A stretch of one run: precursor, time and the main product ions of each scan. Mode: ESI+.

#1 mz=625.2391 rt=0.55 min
#Mass	Relative intensity
477.990	0.05
540.006	0.13
558.018	0.04
622.028	1.00
623.031	0.27

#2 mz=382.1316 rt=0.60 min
#Mass	Relative intensity
99.048	0.07
135.030	0.06
136.075	0.04
152.057	1.00
153.060	0.09
178.071	0.08
220.081	0.04
268.104	0.15
376.108	0.04
382.133	0.05

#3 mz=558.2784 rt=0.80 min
#Mass	Relative intensity
86.061	0.21
114.053	0.06
187.107	0.07
199.105	0.11
209.089	0.05
215.101	0.16
227.105	0.31
231.135	1.00
232.140	0.11
284.125	0.08
310.146	0.07
314.172	0.08
328.151	0.32
329.149	0.05
332.185	0.08
441.196	0.04
445.232	0.07
514.253	0.05
558.275	0.92

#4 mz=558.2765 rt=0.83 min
#Mass	Relative intensity
72.083	0.04
86.061	0.18
142.049	0.08
185.131	0.04
187.110	0.11
197.092	0.04
199.107	0.12
209.092	0.09
215.106	0.12
227.103	0.29
231.135	1.00
232.137	0.14
233.137	0.05
284.125	0.08
314.167	0.06
328.151	0.25
329.160	0.05
332.184	0.09
445.217	0.04
558.276	0.74

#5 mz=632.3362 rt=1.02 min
#Mass	Relative intensity
158.092	0.07
173.127	0.06
175.117	0.11
261.123	0.04
272.183	0.05
311.172	0.04
327.125	0.04
377.150	0.04
503.292	0.09
614.313	0.05
632.338	1.00

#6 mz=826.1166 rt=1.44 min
#Mass	Relative intensity
188.072	0.45
189.075	0.10
205.100	0.14
249.065	0.04
622.029	1.00
623.043	0.06
624.017	0.04

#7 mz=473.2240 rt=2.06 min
#Mass	Relative intensity
116.071	0.15
195.077	0.56
196.082	0.07
223.072	1.00
224.075	0.13
294.145	0.10
322.138	0.09

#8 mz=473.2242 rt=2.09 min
#Mass	Relative intensity
116.072	0.14
195.077	0.66
196.080	0.07
213.091	0.05
223.072	1.00
224.075	0.14
294.146	0.10
322.139	0.07

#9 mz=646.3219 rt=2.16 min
#Mass	Relative intensity
70.065	0.06
147.074	0.05
173.128	0.14
184.108	0.07
185.091	0.12
201.122	0.10
212.104	0.37
213.099	0.04
244.093	0.17
261.120	0.22
288.155	0.05
317.152	0.06
324.124	0.04
340.160	0.04
341.148	0.22
342.154	0.04
358.173	1.00
359.176	0.18
427.196	0.07
445.205	0.23
446.207	0.05
644.013	0.19

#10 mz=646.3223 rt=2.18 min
#Mass	Relative intensity
147.077	0.10
167.084	0.07
173.126	0.17
184.112	0.15
185.093	0.07
188.918	0.06
201.126	0.07
212.104	0.28
213.101	0.05
216.100	0.05
230.111	0.05
244.091	0.10
245.103	0.05
261.118	0.11
308.165	0.05
317.143	0.05
341.146	0.19
358.173	1.00
359.174	0.18
410.172	0.07
427.197	0.06
428.186	0.05
445.205	0.15
446.215	0.08
644.011	0.33

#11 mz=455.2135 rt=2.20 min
#Mass	Relative intensity
116.072	0.09
132.068	0.05
140.069	0.08
161.072	0.07
173.094	0.09
179.084	0.06
195.076	0.62
196.083	0.18
213.087	0.06
223.072	1.00
224.075	0.19
237.127	0.08
294.135	0.06
295.150	0.05

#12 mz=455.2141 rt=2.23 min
#Mass	Relative intensity
116.070	0.15
122.060	0.10
132.065	0.10
133.070	0.06
159.079	0.06
167.080	0.06
195.076	0.96
196.083	0.07
223.071	1.00
224.075	0.18
232.145	0.11
294.144	0.12
322.138	0.11

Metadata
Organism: Acinonyx jubatus
Acquired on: maXis
Preparation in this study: Fecal samples dried, extracted with cold 50% methanol, homogenized and centrifuged. UHPLC with a Kinetex C18 column, water/acetonitrile with 0.1% formic acid gradient, Bruker maXis Q-TOF, positive mode data-dependent MS/MS.
Study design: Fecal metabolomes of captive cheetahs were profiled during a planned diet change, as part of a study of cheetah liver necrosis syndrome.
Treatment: beef-only diet
Material: feces
Extract: 50% methanol
Method: C18 UHPLC, maXis Q-TOF, positive mode
Data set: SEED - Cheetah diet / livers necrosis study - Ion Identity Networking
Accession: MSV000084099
